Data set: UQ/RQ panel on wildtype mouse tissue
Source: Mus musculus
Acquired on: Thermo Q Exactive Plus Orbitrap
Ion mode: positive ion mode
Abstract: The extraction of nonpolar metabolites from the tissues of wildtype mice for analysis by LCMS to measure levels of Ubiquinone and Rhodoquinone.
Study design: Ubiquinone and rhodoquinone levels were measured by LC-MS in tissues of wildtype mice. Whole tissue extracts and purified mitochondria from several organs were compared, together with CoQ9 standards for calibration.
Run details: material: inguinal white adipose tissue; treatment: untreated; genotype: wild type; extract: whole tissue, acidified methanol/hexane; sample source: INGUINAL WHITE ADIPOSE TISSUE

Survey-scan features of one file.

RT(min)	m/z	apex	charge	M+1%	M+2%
8.57	657.5	1.9e4	-	-	-
8.57	877.7	1.7e4	-	-	-
8.57	888.7	1.5e4	-	-	-
8.57	797.6	1.4e4	-	-	-
8.57	815.6	1.4e4	-	-	-
8.57	646.8	1.3e4	-	-	-
8.57	874.8	1.3e4	-	-	-
8.57	851.7	1.3e4	-	-	-
8.57	698.8	9.4e3	-	-	-
8.57	854.7	9.2e3	-	-	-
8.57	975.7	8.9e3	-	-	-
8.58	613.6	2.3e4	-	-	-
8.58	859.7	1.9e4	-	-	-
8.58	601.5	1.5e4	-	-	-
8.58	697.6	1.1e4	-	-	-
8.58	611.6	1.2e4	-	-	-
8.59	668.6	3.3e4	-	-	-
8.59	900.8	1.5e4	-	-	-
8.59	817.6	1.1e4	1	78	-
8.59	773.6	1.7e4	-	-	-
8.59	757.6	1.6e4	-	-	-
8.59	903.7	1.5e4	-	-	-
8.59	771.6	1.3e4	-	-	-
8.59	662.7	9.7e3	-	-	-
8.59	743.5	9.5e3	-	-	-
8.59	782.6	8.9e3	-	-	-
8.60	696.7	2.5e4	1	47	-
8.60	610.6	2.1e4	-	-	-
8.60	601.5	1.8e4	-	-	-
8.60	617.5	1.3e4	-	-	-
8.60	656.5	1.1e4	-	-	-
8.60	798.6	1.0e4	-	-	-
8.60	766.7	1.6e4	-	-	-
8.60	772.6	9.9e3	-	-	-
8.60	857.7	2.5e4	-	-	-
8.60	943.7	2.5e4	-	-	-
8.60	657.5	1.9e4	-	-	-
8.60	960.7	1.1e4	-	-	-
8.61	638.6	2.0e4	-	-	-
8.61	757.6	1.5e4	-	-	-
